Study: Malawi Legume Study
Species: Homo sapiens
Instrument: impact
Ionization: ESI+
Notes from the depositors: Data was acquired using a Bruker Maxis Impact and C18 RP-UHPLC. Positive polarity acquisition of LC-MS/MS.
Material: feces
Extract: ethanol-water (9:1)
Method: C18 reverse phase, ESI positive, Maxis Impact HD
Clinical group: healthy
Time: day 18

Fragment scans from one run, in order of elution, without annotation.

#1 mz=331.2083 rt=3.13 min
• 85.065	3
• 86.099	2
• 99.985	2
• 124.079	2
• 149.059	14
• 154.020	2
• 195.154	4
• 225.091	2
• 239.177	3
• 255.042	3
• 280.171	2
• 286.048	3
• 329.194	6
• 331.210	100

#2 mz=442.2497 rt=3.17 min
• 89.007	9
• 135.063	8
• 143.084	7
• 178.971	7
• 212.073	7
• 218.105	7
• 219.087	7
• 232.106	7
• 256.819	7
• 273.138	11
• 318.170	100
• 319.174	19
• 321.071	7
• 442.248	53

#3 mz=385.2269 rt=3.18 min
• 116.068	20
• 132.088	29
• 201.114	27
• 202.056	24
• 217.098	40
• 218.089	21
• 243.112	88
• 244.115	25
• 260.135	100
• 261.138	50
• 262.149	21
• 271.055	32
• 343.044	22
• 383.207	31

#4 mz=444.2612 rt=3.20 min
• 217.098	10
• 245.133	3
• 261.122	3
• 302.133	2
• 302.152	2
• 318.168	7
• 319.130	3
• 319.176	56
• 320.178	7
• 444.260	100

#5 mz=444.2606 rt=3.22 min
• 103.084	2
• 217.097	11
• 231.114	2
• 259.160	2
• 261.124	4
• 302.152	2
• 318.169	3
• 319.177	37
• 320.182	9
• 444.260	100

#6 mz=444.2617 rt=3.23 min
• 154.100	3
• 217.097	7
• 245.145	2
• 302.149	4
• 303.161	2
• 318.163	2
• 319.176	51
• 320.180	11
• 444.261	100

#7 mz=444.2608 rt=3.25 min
• 217.099	10
• 218.100	2
• 245.142	3
• 302.151	2
• 318.169	4
• 319.178	48
• 320.180	10
• 444.261	100

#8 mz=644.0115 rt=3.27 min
• 120.073	10
• 121.050	10
• 129.064	10
• 146.093	10
• 176.105	10
• 192.069	12
• 229.053	10
• 291.014	10
• 434.084	12
• 453.067	10
• 465.011	9
• 532.822	10
• 556.968	9
• 644.013	100

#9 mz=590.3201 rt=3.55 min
• 261.039	11
• 271.140	10
• 283.139	15
• 343.167	100
• 344.176	84
• 345.178	43
• 390.322	11
• 424.261	12
• 425.256	12
• 466.236	11
• 468.224	11
• 468.255	17
• 516.137	12
• 590.317	23

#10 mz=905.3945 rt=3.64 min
• 125.042	7
• 137.058	10
• 230.072	8
• 235.935	7
• 416.214	7
• 457.183	8
• 597.229	9
• 636.319	8
• 664.242	7
• 723.211	7
• 739.239	7
• 783.139	7
• 902.417	7
• 905.396	100

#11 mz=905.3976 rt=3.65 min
• 317.164	6
• 410.159	7
• 473.214	9
• 479.203	7
• 508.208	7
• 554.965	8
• 557.072	7
• 592.705	7
• 608.846	9
• 629.751	7
• 632.475	7
• 764.769	8
• 903.385	16
• 905.396	100

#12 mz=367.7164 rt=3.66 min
• 83.086	24
• 124.076	7
• 126.092	100
• 127.091	7
• 210.109	4
• 257.115	7
• 300.133	5
• 305.685	5
• 317.163	25
• 318.157	8
• 324.201	6
• 343.171	7
• 357.690	5
• 367.716	61

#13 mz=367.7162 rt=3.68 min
• 83.086	18
• 126.092	100
• 127.095	6
• 300.155	5
• 317.160	19
• 318.168	6
• 326.150	4
• 367.718	48

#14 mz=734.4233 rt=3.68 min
• 168.074	5
• 300.131	6
• 317.160	19
• 318.165	6
• 343.168	5
• 344.170	5
• 441.309	5
• 484.258	7
• 609.328	6
• 610.340	7
• 612.272	5
• 647.003	5
• 732.406	10
• 734.426	100

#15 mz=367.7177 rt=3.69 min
• 83.086	32
• 126.092	100
• 127.096	12
• 300.147	5
• 317.163	26
• 318.161	10
• 325.158	5
• 343.168	13
• 367.718	59

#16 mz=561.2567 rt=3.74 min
• 101.864	6
• 120.083	7
• 126.096	6
• 138.092	6
• 162.088	5
• 180.103	100
• 181.108	10
• 182.111	4
• 241.013	6
• 256.081	5
• 303.146	4
• 304.137	5
• 305.186	27
• 306.189	10

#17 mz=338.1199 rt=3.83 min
• 125.992	30
• 133.059	28
• 178.019	24
• 187.034	29
• 206.085	34
• 250.139	22
• 287.119	24
• 295.018	32
• 316.689	23
• 319.002	29
• 326.158	100
• 326.670	46
• 327.160	43
• 330.162	37

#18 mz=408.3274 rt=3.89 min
• 112.089	14
• 113.073	8
• 165.039	6
• 183.124	8
• 203.140	11
• 237.024	7
• 241.012	7
• 302.999	7
• 325.956	7
• 340.030	7
• 348.665	8
• 374.008	7
• 391.288	10
• 408.324	100

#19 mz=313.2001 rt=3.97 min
• 99.087	11
• 138.137	9
• 149.060	61
• 152.061	9
• 173.058	7
• 214.085	8
• 235.111	8
• 264.899	8
• 271.164	10
• 273.118	10
• 281.117	8
• 288.930	11
• 299.789	9
• 313.198	100

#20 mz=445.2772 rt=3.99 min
• 137.059	23
• 157.103	11
• 197.091	12
• 205.066	10
• 293.076	11
• 296.105	14
• 308.068	38
• 336.704	15
• 385.240	11
• 394.654	15
• 414.879	12
• 442.727	12
• 443.315	11
• 445.282	100

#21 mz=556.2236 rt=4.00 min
• 133.067	10
• 258.175	15
• 270.030	10
• 273.160	13
• 298.997	10
• 299.143	13
• 301.154	100
• 302.154	10
• 349.954	11
• 437.153	11
• 469.059	13
• 553.242	12
• 553.304	11
• 554.215	13

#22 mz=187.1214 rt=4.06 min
• 84.955	6
• 109.026	8
• 119.974	5
• 145.108	6
• 146.062	6
• 151.142	4
• 159.011	5
• 161.005	6
• 163.110	6
• 165.044	8
• 176.930	7
• 181.954	9
• 184.842	12
• 187.121	100

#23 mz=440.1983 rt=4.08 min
• 145.029	18
• 149.061	14
• 150.118	8
• 177.056	100
• 178.061	17
• 233.059	11
• 274.101	9
• 307.100	10
• 325.097	10
• 351.085	14
• 357.890	7
• 404.029	8
• 409.140	12
• 412.010	7

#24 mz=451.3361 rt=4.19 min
• 95.060	8
• 112.086	5
• 136.089	7
• 139.111	11
• 154.098	45
• 155.104	9
• 161.131	4
• 172.052	8
• 209.061	4
• 391.293	13
• 392.304	7
• 408.324	8
• 432.323	9
• 451.340	100

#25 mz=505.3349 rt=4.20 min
• 85.036	10
• 147.116	8
• 156.013	15
• 201.994	8
• 264.000	6
• 267.140	8
• 342.872	7
• 350.865	8
• 390.474	10
• 411.234	9
• 439.242	8
• 441.498	9
• 445.025	6
• 505.332	100

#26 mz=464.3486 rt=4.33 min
• 166.083	8
• 216.917	7
• 239.085	7
• 247.010	7
• 328.047	7
• 354.405	7
• 391.290	8
• 404.072	8
• 404.104	7
• 410.339	7
• 419.779	7
• 432.003	7
• 457.153	7
• 464.349	100

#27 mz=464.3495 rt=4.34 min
• 220.107	9
• 233.051	7
• 242.121	11
• 332.927	8
• 342.137	9
• 391.094	7
• 391.293	12
• 419.021	7
• 421.456	7
• 429.300	7
• 438.817	7
• 443.234	7
• 446.317	7
• 464.353	100

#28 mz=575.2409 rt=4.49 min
• 169.167	11
• 179.036	14
• 232.213	12
• 281.949	11
• 323.992	15
• 344.129	14
• 375.147	13
• 439.170	12
• 447.535	14
• 450.112	12
• 450.150	100
• 451.151	19
• 572.768	12
• 575.234	78

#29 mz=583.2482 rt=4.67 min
• 120.090	9
• 147.119	15
• 155.007	16
• 193.093	9
• 194.056	8
• 223.014	9
• 240.116	8
• 271.135	8
• 297.126	59
• 332.075	9
• 443.236	9
• 505.369	10
• 565.220	8
• 583.255	100

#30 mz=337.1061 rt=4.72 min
• 112.119	4
• 152.884	3
• 166.059	3
• 180.105	11
• 209.067	4
• 219.062	4
• 221.015	4
• 221.114	3
• 229.055	4
• 235.168	3
• 304.168	4
• 309.172	4
• 335.219	3
• 337.106	100

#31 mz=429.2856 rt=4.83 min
• 101.058	12
• 137.050	7
• 140.075	9
• 158.965	7
• 159.093	7
• 182.081	7
• 201.166	9
• 225.156	8
• 366.066	6
• 411.293	9
• 413.299	14
• 414.290	7
• 427.244	7
• 429.285	100

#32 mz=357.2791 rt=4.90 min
• 109.102	10
• 121.101	18
• 135.116	10
• 149.094	8
• 161.139	16
• 163.074	9
• 171.120	9
• 177.164	9
• 207.135	8
• 215.179	13
• 217.202	16
• 247.169	10
• 261.182	12
• 357.279	100

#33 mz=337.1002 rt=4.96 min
• 135.118	3
• 149.014	4
• 171.023	4
• 187.051	6
• 194.165	3
• 218.910	3
• 250.934	4
• 261.045	4
• 265.985	3
• 274.120	4
• 290.169	3
• 311.143	3
• 327.174	4
• 337.104	100

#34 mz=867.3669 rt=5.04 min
• 87.034	8
• 185.035	9
• 190.992	10
• 256.262	8
• 386.193	8
• 403.923	10
• 437.192	9
• 438.211	10
• 453.170	100
• 454.132	8
• 454.169	26
• 689.157	9
• 778.203	11
• 840.850	9

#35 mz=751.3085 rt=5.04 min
• 304.097	4
• 395.211	4
• 437.154	29
• 437.195	100
• 438.196	33
• 439.205	9
• 483.702	4
• 544.941	4
• 549.027	6

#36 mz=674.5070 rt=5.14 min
• 109.106	40
• 117.094	38
• 140.078	35
• 158.179	33
• 224.887	41
• 270.017	41
• 273.069	39
• 349.258	43
• 428.035	37
• 598.928	34
• 637.081	39
• 649.353	46
• 649.383	52
• 674.499	100

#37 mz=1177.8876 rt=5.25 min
• 339.269	6
• 357.280	100
• 358.283	25
• 375.290	13
• 785.594	46
• 786.597	23
• 787.599	7

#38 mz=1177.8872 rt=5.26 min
• 339.269	6
• 357.280	100
• 358.283	25
• 359.289	5
• 375.291	14
• 785.594	53
• 786.597	28
• 787.598	6

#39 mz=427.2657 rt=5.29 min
• 84.081	8
• 118.130	8
• 161.134	8
• 188.920	9
• 244.968	7
• 254.251	20
• 285.243	100
• 286.249	28
• 298.260	11
• 331.123	7
• 344.147	9
• 408.265	12
• 411.360	8
• 427.262	11

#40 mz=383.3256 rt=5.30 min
• 110.103	39
• 125.104	47
• 131.091	44
• 161.134	94
• 175.145	40
• 180.002	42
• 182.070	46
• 215.182	50
• 243.217	40
• 271.088	39
• 315.089	49
• 358.282	42
• 365.318	83
• 381.247	100

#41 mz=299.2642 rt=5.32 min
• 83.087	4
• 95.086	6
• 96.084	6
• 109.103	12
• 179.181	5
• 246.921	4
• 254.942	5
• 262.257	5
• 263.242	8
• 280.264	100
• 281.268	12
• 282.233	5
• 282.280	10
• 289.144	5

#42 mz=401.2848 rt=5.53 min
• 95.088	4
• 96.094	5
• 115.958	5
• 133.974	4
• 181.028	4
• 245.135	5
• 278.192	5
• 290.139	4
• 321.296	6
• 372.164	4
• 383.337	5
• 388.003	6
• 399.312	11
• 401.288	100

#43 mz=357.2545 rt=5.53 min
• 87.048	43
• 122.026	43
• 123.116	53
• 125.062	100
• 130.050	85
• 154.017	50
• 156.011	45
• 176.961	42
• 277.122	55
• 317.153	53
• 341.246	48
• 343.167	47
• 355.161	57
• 355.281	53

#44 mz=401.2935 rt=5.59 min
• 107.898	8
• 208.948	11
• 227.005	8
• 253.192	8
• 275.236	7
• 282.281	9
• 362.131	7
• 363.264	6
• 367.009	10
• 381.321	8
• 382.016	10
• 399.243	6
• 399.306	7
• 401.288	100

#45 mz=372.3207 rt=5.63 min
• 85.029	39
• 131.018	11
• 191.003	10
• 225.078	8
• 251.021	9
• 298.073	8
• 311.194	18
• 329.200	21
• 331.067	8
• 336.299	12
• 347.208	15
• 352.264	8
• 370.392	8
• 372.316	100

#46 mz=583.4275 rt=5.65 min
• 293.181	12
• 311.191	84
• 312.196	18
• 329.201	100
• 330.202	14
• 347.213	59
• 348.215	8
• 583.427	82

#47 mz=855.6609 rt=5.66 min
• 293.179	8
• 311.190	32
• 312.191	9
• 317.204	4
• 329.200	26
• 330.203	6
• 347.212	30
• 348.216	5
• 583.428	100
• 584.430	28
• 585.425	9

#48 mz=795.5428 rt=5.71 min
• 86.098	3
• 106.880	3
• 184.081	4
• 263.015	3
• 302.298	3
• 322.038	3
• 389.244	5
• 409.170	3
• 453.323	3
• 471.355	3
• 561.202	3
• 688.590	3
• 760.422	4
• 795.546	100

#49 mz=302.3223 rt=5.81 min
• 81.070	7
• 83.084	6
• 95.086	12
• 97.101	5
• 109.101	4
• 254.284	26
• 266.285	10
• 270.274	4
• 282.280	17
• 283.285	5
• 284.245	5
• 284.296	100
• 285.299	29
• 300.292	29

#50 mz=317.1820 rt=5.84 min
• 109.102	8
• 131.004	6
• 147.032	15
• 149.012	12
• 149.061	8
• 156.038	15
• 165.039	9
• 184.051	100
• 193.055	6
• 268.301	5
• 271.159	17
• 298.279	8
• 298.313	26
• 299.317	13

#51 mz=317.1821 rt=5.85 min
• 131.003	16
• 147.030	7
• 149.016	18
• 152.981	5
• 165.047	7
• 167.021	5
• 184.051	100
• 193.051	5
• 271.156	11
• 280.162	12
• 280.303	7
• 298.312	56
• 299.314	9
• 317.179	4

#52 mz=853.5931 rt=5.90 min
• 99.986	8
• 184.074	17
• 204.089	17
• 287.061	9
• 377.092	8
• 402.452	9
• 424.737	9
• 454.293	8
• 476.281	19
• 653.229	10
• 826.829	8
• 827.662	10
• 849.632	10
• 853.590	100

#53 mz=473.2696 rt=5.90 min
• 154.943	8
• 195.005	10
• 292.925	11
• 313.281	22
• 314.272	8
• 367.154	7
• 397.169	8
• 400.315	9
• 429.025	8
• 433.155	7
• 433.235	100
• 434.239	15
• 451.748	10
• 467.218	7

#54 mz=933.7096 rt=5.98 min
• 243.093	5
• 261.104	6
• 319.194	6
• 337.208	38
• 338.209	7
• 343.224	6
• 355.217	85
• 356.221	18
• 373.230	9
• 635.458	100
• 636.458	40
• 637.462	9

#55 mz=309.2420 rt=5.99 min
• 91.050	5
• 97.104	5
• 125.002	5
• 133.072	5
• 149.014	5
• 153.129	10
• 184.054	5
• 207.064	5
• 251.242	9
• 252.244	5
• 269.235	8
• 270.267	6
• 291.279	5
• 309.243	100

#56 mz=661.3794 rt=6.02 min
• 144.105	6
• 218.160	5
• 220.085	5
• 229.157	6
• 254.086	6
• 331.206	5
• 340.289	5
• 343.232	9
• 395.730	6
• 426.770	7
• 465.898	7
• 571.506	7
• 609.613	6
• 661.380	100

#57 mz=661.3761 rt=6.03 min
• 229.154	17
• 246.923	10
• 299.209	9
• 337.198	20
• 343.218	8
• 361.182	10
• 388.070	8
• 459.726	11
• 511.259	10
• 515.304	8
• 522.523	9
• 561.350	11
• 659.298	9
• 661.383	100

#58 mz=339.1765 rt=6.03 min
• 83.080	9
• 117.034	5
• 123.095	12
• 149.132	6
• 156.153	7
• 243.099	6
• 251.029	5
• 262.104	5
• 290.090	7
• 319.158	6
• 321.256	6
• 324.331	6
• 337.106	100
• 337.212	7

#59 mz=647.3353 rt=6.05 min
• 173.027	12
• 207.007	27
• 208.009	14
• 257.048	10
• 272.098	11
• 281.050	19
• 292.985	12
• 317.063	100
• 318.065	11
• 319.072	13
• 423.242	13
• 588.170	12
• 644.026	16
• 645.360	11

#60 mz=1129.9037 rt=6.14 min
• 149.135	5
• 195.140	5
• 249.183	4
• 263.199	4
• 341.284	14
• 359.296	100
• 360.300	26
• 735.599	9
• 753.603	26
• 754.608	12
• 755.612	5

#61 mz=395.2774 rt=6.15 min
• 109.105	11
• 121.100	8
• 135.087	10
• 136.077	7
• 149.136	8
• 160.011	6
• 269.131	6
• 274.148	6
• 348.145	7
• 360.293	6
• 385.347	9
• 387.268	9
• 393.355	17
• 395.279	100

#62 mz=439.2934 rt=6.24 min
• 155.014	15
• 179.087	5
• 266.287	100
• 267.284	7
• 284.297	28
• 285.269	5
• 299.258	11
• 300.269	6
• 364.263	15
• 395.254	5
• 409.213	6
• 420.285	5
• 423.274	4
• 423.350	8

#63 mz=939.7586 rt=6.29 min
• 321.211	10
• 339.222	47
• 340.226	9
• 345.239	19
• 357.233	50
• 358.236	9
• 375.244	20
• 376.248	5
• 639.490	100
• 640.494	36
• 641.495	10

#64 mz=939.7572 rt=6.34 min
• 321.212	11
• 339.223	44
• 340.227	8
• 345.240	17
• 357.234	48
• 358.237	9
• 375.244	22
• 639.490	100
• 640.493	40
• 641.496	10

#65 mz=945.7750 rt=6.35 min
• 339.223	6
• 345.240	100
• 346.242	18
• 357.234	8
• 358.236	4
• 375.244	5
• 639.491	7
• 640.491	12
• 641.494	10
• 643.482	4
• 645.507	21
• 646.509	8

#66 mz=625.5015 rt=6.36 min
• 323.257	100
• 324.260	22
• 325.237	17
• 622.030	15
• 623.033	4

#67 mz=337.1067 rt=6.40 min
• 141.000	4
• 151.099	6
• 165.006	3
• 172.987	3
• 189.038	3
• 189.132	5
• 213.113	3
• 281.221	3
• 319.291	4
• 320.271	3
• 321.144	3
• 335.091	3
• 335.305	3
• 337.107	100

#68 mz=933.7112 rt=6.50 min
• 337.204	7
• 343.224	33
• 355.217	52
• 356.222	9
• 373.228	29
• 374.231	7
• 635.461	100
• 636.464	37
• 637.468	9

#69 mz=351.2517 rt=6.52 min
• 83.082	7
• 125.001	6
• 233.050	7
• 239.049	9
• 264.289	10
• 269.925	6
• 285.086	7
• 301.186	7
• 333.250	9
• 333.295	9
• 336.855	7
• 349.258	9
• 349.295	10
• 351.251	100

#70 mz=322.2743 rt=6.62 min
• 89.108	5
• 124.091	6
• 151.078	6
• 217.969	4
• 219.148	3
• 225.182	3
• 231.985	3
• 263.183	8
• 267.151	4
• 320.197	4
• 320.226	6
• 320.307	3
• 322.271	100

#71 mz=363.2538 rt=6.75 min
• 110.071	5
• 195.135	8
• 197.131	10
• 206.124	11
• 259.169	5
• 261.120	5
• 294.250	7
• 303.228	8
• 305.109	4
• 329.242	6
• 335.243	7
• 342.925	6
• 361.247	6
• 363.254	100

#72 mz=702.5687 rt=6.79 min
• 184.076	36
• 345.236	8
• 346.243	4
• 348.289	100
• 349.290	25
• 377.231	6
• 377.267	52
• 378.273	15

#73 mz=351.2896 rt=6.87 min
• 85.105	6
• 97.097	5
• 99.120	5
• 127.147	5
• 184.075	10
• 185.142	5
• 271.067	5
• 293.287	8
• 303.198	10
• 311.289	5
• 321.280	7
• 331.302	7
• 349.191	7
• 351.288	100

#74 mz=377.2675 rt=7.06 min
• 95.090	2
• 116.076	2
• 149.102	3
• 176.162	2
• 223.050	2
• 244.152	2
• 291.163	3
• 303.201	2
• 329.199	1
• 333.174	1
• 339.220	3
• 356.243	3
• 359.310	3
• 377.268	100

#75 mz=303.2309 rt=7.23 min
• 86.098	4
• 88.039	5
• 89.060	4
• 93.074	5
• 97.102	6
• 113.059	6
• 119.087	3
• 173.087	6
• 177.165	4
• 207.141	4
• 241.125	6
• 284.297	10
• 287.234	11
• 303.230	100

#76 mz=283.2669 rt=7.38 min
• 80.951	44
• 85.100	45
• 94.081	47
• 97.103	56
• 109.102	100
• 113.097	56
• 151.115	83
• 153.131	53
• 195.173	65
• 199.165	40
• 242.253	97
• 247.241	47
• 250.135	44
• 265.258	79

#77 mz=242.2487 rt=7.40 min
• 84.082	4
• 97.101	7
• 106.945	4
• 112.050	4
• 174.905	5
• 206.150	6
• 226.173	4
• 242.252	100

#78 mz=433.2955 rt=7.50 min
• 120.081	1
• 166.085	2
• 176.063	1
• 179.161	1
• 234.925	1
• 311.201	1
• 341.820	1
• 365.309	1
• 376.076	1
• 407.165	1
• 416.368	1
• 431.316	15
• 431.479	1
• 433.296	100

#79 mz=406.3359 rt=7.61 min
• 155.012	34
• 184.062	39
• 235.109	40
• 253.112	31
• 277.248	48
• 279.103	29
• 303.224	36
• 319.261	31
• 339.229	92
• 345.199	42
• 357.232	45
• 360.320	100
• 361.329	36
• 390.351	31

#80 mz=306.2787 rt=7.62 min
• 97.101	3
• 99.117	3
• 123.120	3
• 124.041	2
• 125.134	2
• 146.952	3
• 185.024	2
• 193.160	3
• 199.967	4
• 250.191	2
• 261.154	3
• 262.818	2
• 264.148	4
• 306.278	100

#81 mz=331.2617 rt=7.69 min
• 112.121	10
• 135.119	8
• 148.993	9
• 149.059	9
• 158.084	11
• 167.177	8
• 185.159	11
• 191.181	8
• 219.100	9
• 225.179	11
• 258.043	11
• 305.206	8
• 309.862	10
• 331.258	100

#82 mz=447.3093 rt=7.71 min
• 93.074	2
• 201.033	1
• 249.134	2
• 261.973	1
• 270.212	2
• 287.852	2
• 373.250	2
• 388.353	1
• 427.297	1
• 444.341	1
• 445.218	2
• 445.321	2
• 445.384	2
• 447.309	100

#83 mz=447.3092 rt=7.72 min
• 79.053	2
• 221.206	3
• 224.249	2
• 237.144	2
• 289.156	2
• 305.305	2
• 333.109	2
• 366.329	3
• 368.352	3
• 407.165	2
• 408.350	2
• 433.189	2
• 445.241	2
• 447.309	100

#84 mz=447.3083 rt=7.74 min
• 85.064	3
• 126.022	2
• 144.103	2
• 167.064	2
• 179.069	2
• 187.025	2
• 257.100	3
• 315.113	3
• 326.318	2
• 360.219	2
• 398.315	2
• 444.468	3
• 445.273	6
• 447.308	100

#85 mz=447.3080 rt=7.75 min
• 120.085	4
• 139.040	4
• 145.086	4
• 152.967	4
• 183.044	5
• 184.888	4
• 365.121	4
• 368.213	4
• 402.199	5
• 445.201	4
• 445.237	8
• 445.345	8
• 445.544	4
• 447.308	100

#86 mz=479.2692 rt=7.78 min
• 85.103	6
• 177.049	5
• 244.893	4
• 276.243	4
• 308.323	5
• 325.166	4
• 329.167	4
• 341.307	7
• 349.152	4
• 353.184	6
• 388.251	5
• 389.397	6
• 476.390	8
• 479.266	100

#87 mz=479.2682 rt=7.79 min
• 82.948	8
• 140.073	9
• 155.010	16
• 165.013	9
• 189.162	8
• 210.184	11
• 255.167	8
• 259.167	7
• 332.725	7
• 353.311	7
• 476.256	9
• 477.206	10
• 477.402	9
• 479.270	100

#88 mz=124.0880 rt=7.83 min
• 83.060	3
• 124.088	100

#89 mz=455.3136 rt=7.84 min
• 83.088	12
• 137.132	9
• 145.987	7
• 173.056	17
• 184.134	13
• 205.082	7
• 214.123	7
• 245.191	8
• 313.289	7
• 342.318	7
• 378.240	7
• 437.304	13
• 453.355	11
• 455.315	100

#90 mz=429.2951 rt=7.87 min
• 103.073	5
• 143.106	6
• 147.040	30
• 226.955	12
• 231.095	6
• 255.153	7
• 325.223	8
• 327.226	24
• 328.234	14
• 391.127	5
• 427.204	8
• 427.310	8
• 427.348	11
• 429.293	100

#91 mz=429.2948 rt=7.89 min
• 131.076	4
• 147.039	31
• 148.046	4
• 164.118	4
• 184.147	6
• 242.287	4
• 255.089	4
• 327.230	43
• 328.229	11
• 409.377	4
• 413.032	4
• 427.255	7
• 427.302	7
• 429.298	100
